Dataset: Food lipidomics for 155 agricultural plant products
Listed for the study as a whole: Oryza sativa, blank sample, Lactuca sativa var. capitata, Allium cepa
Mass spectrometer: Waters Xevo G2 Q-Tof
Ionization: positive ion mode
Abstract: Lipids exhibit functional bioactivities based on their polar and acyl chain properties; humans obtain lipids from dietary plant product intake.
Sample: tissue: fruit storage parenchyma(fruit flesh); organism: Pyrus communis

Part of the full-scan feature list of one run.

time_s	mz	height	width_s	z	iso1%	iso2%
374	689.477	4.5e2	2	-	-	-
374	839.652	3.3e2	1	-	-	-
374	719.448	2.5e2	2	-	-	-
374	758.577	7.4e2	2	-	-	-
374	1079.744	3.6e2	1	-	-	-
374	844.673	3.2e2	2	-	-	-
375	1051.807	4.8e2	1	-	-	-
375	139.126	3.3e2	10	-	-	-
375	207.162	2.5e2	2	-	-	-
375	155.122	2.3e2	3	-	-	-
375	1050.776	6.0e2	2	-	-	-
375	1080.737	5.0e2	3	-	-	-
375	717.534	4.2e2	2	-	-	-
375	125.107	4.1e2	5	-	-	-
375	759.574	3.8e2	2	-	-	-
375	784.535	2.8e2	2	-	-	-
375	740.674	2.6e2	3	-	-	-
375	573.494	2.4e2	2	-	-	-
375	784.582	5.0e2	7	-	-	-
375	199.173	3.0e2	2	-	-	-
375	1090.875	2.7e2	1	-	-	-
375	1069.741	2.5e2	4	-	-	-
375	828.653	2.4e2	1	-	-	-
376	900.768	6.0e2	3	-	-	-
376	886.732	4.0e2	4	-	-	-
376	139.120	3.5e2	2	-	-	-
376	690.509	3.2e2	3	-	-	-
376	758.567	6.3e2	6	-	-	-
376	1079.768	6.1e2	5	-	-	-
376	714.514	5.9e2	4	1	26	-
376	1076.814	5.4e2	3	-	-	-
376	301.221	4.9e2	2	-	-	-
376	1461.985	3.3e2	3	-	-	-
376	114.092	3.2e2	2	-	-	-
376	711.482	2.7e2	2	-	-	-
376	782.559	7.1e2	1	-	-	-
376	392.291	3.3e2	2	-	-	-
376	1054.742	3.0e2	2	-	-	-
376	147.932	8.3e2	5	-	-	-
376	167.034	3.9e2	11	-	-	-
377	688.492	7.5e2	4	-	-	-
377	183.151	6.2e2	5	-	-	-
377	128.106	4.2e2	2	-	-	-
377	711.465	3.1e2	2	-	-	-
377	207.159	2.4e2	2	-	-	-
377	782.580	5.2e2	2	-	-	-
377	427.384	4.1e2	2	-	-	-
377	1460.997	2.6e2	3	-	-	-
377	171.133	2.5e2	3	-	-	-
377	661.379	2.5e2	1	-	-	-
377	392.281	5.0e2	1	-	-	-
377	901.764	3.7e2	2	-	-	-
378	1076.832	5.7e2	2	-	-	-
378	785.584	3.6e2	7	-	-	-
378	710.474	6.9e2	3	-	-	-
378	298.279	5.6e2	2	-	-	-
378	129.103	3.8e2	2	-	-	-
378	879.637	2.9e2	3	-	-	-
378	1062.807	2.6e2	4	-	-	-
378	397.381	5.8e2	3	-	-	-
378	571.508	5.7e2	2	-	-	-
378	873.583	5.3e2	4	-	-	-
378	171.143	3.5e2	2	-	-	-
378	1076.800	3.1e2	2	-	-	-
379	688.503	6.7e2	2	-	-	-
379	716.504	3.0e2	2	-	-	-
379	761.583	2.6e2	2	-	-	-
379	298.274	8.0e2	4	-	-	-
379	338.341	6.3e2	4	-	-	-
379	786.599	4.6e2	2	-	-	-
379	1080.763	2.6e2	1	-	-	-
379	427.379	7.4e2	2	-	-	-
379	870.707	6.6e2	3	-	-	-
379	273.259	6.0e2	3	-	-	-
379	843.659	5.6e2	2	-	-	-
379	782.579	5.4e2	2	-	-	-
379	139.125	4.5e2	2	-	-	-
379	129.103	5.3e2	3	-	-	-
379	279.154	3.2e2	3	-	-	-
379	856.679	3.2e2	2	1	77	-
379	151.121	3.0e2	2	-	-	-
379	1076.820	2.7e2	1	-	-	-
380	570.509	6.0e2	2	-	-	-
380	570.537	6.4e2	2	-	-	-
380	928.755	4.5e2	4	-	-	-
380	844.670	3.4e2	2	-	-	-
380	206.155	3.0e2	2	-	-	-
380	642.594	2.8e2	2	-	-	-
380	699.498	2.3e2	2	-	-	-
380	712.490	4.4e2	2	-	-	-
380	873.569	4.1e2	2	-	-	-
380	111.093	2.5e2	3	-	-	-
380	830.651	6.3e2	1	-	-	-
380	392.290	3.2e2	2	-	-	-
381	428.384	3.1e2	1	-	-	-
381	219.177	2.6e2	4	-	-	-
381	190.957	7.7e2	4	-	-	-
381	858.706	7.5e2	2	-	-	-
381	301.212	4.7e2	1	-	-	-
381	856.659	3.0e2	2	-	-	-
381	760.581	3.9e2	4	-	-	-
381	673.617	2.5e2	4	-	-	-
381	710.468	4.7e2	2	-	-	-
381	690.514	3.5e2	2	-	-	-
381	607.565	2.5e2	2	-	-	-
382	830.660	4.3e2	1	-	-	-
382	712.677	3.3e2	4	-	-	-
382	147.931	5.8e2	2	-	-	-
382	759.567	3.8e2	2	-	-	-
382	786.598	3.1e2	4	-	-	-
382	713.495	2.5e2	4	-	-	-
382	450.354	4.2e2	3	-	-	-
382	711.481	3.0e2	2	-	-	-
382	674.622	2.3e2	4	-	-	-
382	147.935	6.2e2	3	-	-	-
382	873.586	4.4e2	2	-	-	-
382	715.485	2.6e2	3	-	-	-
383	784.580	4.7e2	3	-	-	-
383	167.036	4.6e2	3	-	-	-
383	693.447	3.2e2	4	-	-	-
383	671.474	2.7e2	2	-	-	-
383	682.667	4.5e2	5	-	-	-
383	156.137	3.3e2	1	-	-	-
383	689.498	3.2e2	3	-	-	-
383	392.291	3.2e2	2	-	-	-
383	716.522	3.8e2	5	-	-	-
383	858.721	2.8e2	2	-	-	-
384	632.594	7.9e2	4	-	-	-
384	301.213	3.8e2	2	-	-	-
384	338.338	3.8e2	2	-	-	-
384	142.123	2.8e2	3	-	-	-
384	207.152	4.9e2	2	-	-	-
384	698.482	2.6e2	2	-	-	-
384	1030.750	2.8e2	2	-	-	-
384	714.505	6.1e2	2	-	-	-
384	1030.769	3.4e2	4	-	-	-
384	712.507	3.1e2	3	-	-	-
384	199.169	2.5e2	5	-	-	-
385	871.702	6.2e2	2	-	-	-
385	912.747	5.6e2	3	-	-	-
385	870.702	5.6e2	2	-	-	-
385	151.124	4.8e2	2	-	-	-
385	392.281	2.9e2	2	-	-	-
385	1029.757	7.3e2	1	-	-	-
385	872.562	5.6e2	2	-	-	-
385	783.585	4.9e2	2	-	-	-
385	782.553	4.6e2	1	-	-	-
385	279.161	3.3e2	2	-	-	-
386	190.959	8.2e2	10	-	-	-
386	786.604	3.6e2	2	-	-	-
386	760.589	3.0e2	3	-	-	-
386	171.150	6.7e2	10	-	-	-
386	834.247	4.9e2	2	1	64	-
386	125.107	3.4e2	2	-	-	-
386	953.796	3.0e2	3	-	-	-
386	427.379	3.0e2	3	-	-	-
386	648.456	2.7e2	4	-	-	-
386	128.107	4.8e2	5	-	-	-
386	155.118	3.0e2	6	-	-	-
386	955.801	3.0e2	1	-	-	-
386	693.457	5.2e2	1	-	-	-
386	183.154	4.6e2	2	-	-	-
386	785.648	3.0e2	2	-	-	-
387	759.583	3.6e2	1	-	-	-
387	1029.785	2.5e2	2	-	-	-
387	595.456	3.5e2	1	-	-	-
387	716.509	2.9e2	3	-	-	-
387	782.577	4.0e2	2	-	-	-
387	219.178	3.5e2	2	-	-	-
388	871.582	6.1e2	4	-	-	-
388	872.588	5.4e2	2	-	-	-
388	573.477	3.9e2	2	-	-	-
388	690.482	2.3e2	3	-	-	-
388	784.658	4.8e2	2	-	-	-
388	912.770	3.2e2	2	1	89	-
388	754.362	2.3e2	2	-	-	-
388	826.703	3.1e2	3	-	-	-
388	875.526	2.4e2	3	-	-	-
388	871.706	4.1e2	2	-	-	-
388	647.455	3.8e2	2	-	-	-
388	139.127	3.2e2	4	-	-	-
389	858.671	5.3e2	2	-	-	-
389	716.527	3.5e2	3	-	-	-
389	842.663	2.9e2	2	-	-	-
389	782.564	4.9e2	4	-	-	-
389	750.620	2.6e2	2	-	-	-
389	783.578	8.1e2	2	-	-	-
389	1055.777	7.8e2	4	1	80	-
389	338.333	3.6e2	1	-	-	-
390	190.956	7.2e2	4	-	-	-
390	1055.794	7.0e2	1	-	-	-
390	129.098	3.6e2	2	-	-	-
390	784.592	3.3e2	3	-	-	-
390	873.585	3.1e2	3	-	-	-
390	301.210	4.0e2	2	-	-	-
390	758.627	2.7e2	2	-	-	-
390	111.096	2.4e2	4	-	-	-
390	870.693	4.7e2	4	-	-	-
390	279.160	3.5e2	2	-	-	-
390	147.936	7.5e2	2	-	-	-
